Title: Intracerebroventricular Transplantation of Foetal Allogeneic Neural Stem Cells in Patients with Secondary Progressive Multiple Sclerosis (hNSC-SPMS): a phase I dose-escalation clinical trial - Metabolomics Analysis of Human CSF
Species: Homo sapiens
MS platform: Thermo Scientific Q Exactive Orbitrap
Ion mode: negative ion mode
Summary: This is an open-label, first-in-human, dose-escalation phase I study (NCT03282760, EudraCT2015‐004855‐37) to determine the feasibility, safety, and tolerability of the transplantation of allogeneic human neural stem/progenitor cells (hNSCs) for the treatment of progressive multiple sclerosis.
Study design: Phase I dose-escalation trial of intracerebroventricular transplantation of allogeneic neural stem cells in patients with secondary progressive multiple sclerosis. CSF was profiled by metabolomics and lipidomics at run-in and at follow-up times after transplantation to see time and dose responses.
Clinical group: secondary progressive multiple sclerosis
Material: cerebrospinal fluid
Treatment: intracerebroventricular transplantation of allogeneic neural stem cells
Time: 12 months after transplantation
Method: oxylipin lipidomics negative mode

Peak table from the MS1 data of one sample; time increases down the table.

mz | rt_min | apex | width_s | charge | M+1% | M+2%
188.0925 | 1.12 | 2.8e4 | 3 | - | - | -
190.0729 | 1.12 | 2.7e4 | 16 | - | - | -
213.0776 | 1.12 | 2.6e4 | 18 | - | - | -
122.0713 | 1.12 | 2.6e4 | 19 | - | - | -
180.1136 | 1.12 | 2.4e4 | 35 | - | - | -
176.0459 | 1.12 | 2.3e4 | 4 | - | - | -
316.0747 | 1.12 | 2.2e4 | 8 | - | - | -
274.1316 | 1.12 | 2.1e4 | 13 | - | - | -
139.0391 | 1.12 | 2.0e4 | 2 | - | - | -
183.0295 | 1.13 | 5.5e4 | 3 | - | - | -
137.0234 | 1.13 | 2.8e4 | 25 | - | - | -
158.0352 | 1.13 | 2.6e4 | 11 | - | - | -
172.0510 | 1.13 | 2.3e4 | 12 | - | - | -
217.0727 | 1.13 | 2.2e4 | 3 | - | - | -
139.0158 | 1.13 | 2.1e4 | 3 | - | - | -
172.9907 | 1.13 | 2.8e5 | 7 | 1 | 8 | -
181.0613 | 1.13 | 2.3e4 | 11 | - | - | -
341.9084 | 1.14 | 2.5e4 | 19 | - | - | -
195.0883 | 1.14 | 2.5e4 | 11 | - | - | -
242.1048 | 1.14 | 2.3e4 | 8 | - | - | -
174.0773 | 1.15 | 2.6e4 | 25 | - | - | -
260.1157 | 1.15 | 2.2e4 | 13 | - | - | -
123.0553 | 1.15 | 2.3e5 | 72 | - | - | -
263.1041 | 1.15 | 9.8e4 | 6 | - | - | -
237.0993 | 1.15 | 2.4e4 | 11 | - | - | -
256.1305 | 1.15 | 2.3e4 | 5 | - | - | -
179.0708 | 1.15 | 2.2e4 | 31 | - | - | -
186.9290 | 1.16 | 5.0e4 | 41 | - | - | -
271.2283 | 1.16 | 2.0e4 | 3 | - | - | -
244.9977 | 1.17 | 4.4e4 | 4 | - | - | -
125.8990 | 1.17 | 2.7e4 | 2 | - | - | -
183.0667 | 1.17 | 2.6e4 | 13 | - | - | -
131.0432 | 1.17 | 2.2e4 | 5 | - | - | -
214.0733 | 1.17 | 2.1e4 | 4 | - | - | -
103.0136 | 1.17 | 2.0e4 | 5 | - | - | -
130.0580 | 1.18 | 4.1e4 | 12 | - | - | -
136.9314 | 1.18 | 3.3e4 | 61 | - | - | -
170.8325 | 1.18 | 2.2e4 | 4 | - | - | -
177.0399 | 1.19 | 2.1e4 | 5 | - | - | -
169.0863 | 1.20 | 2.4e4 | 25 | - | - | -
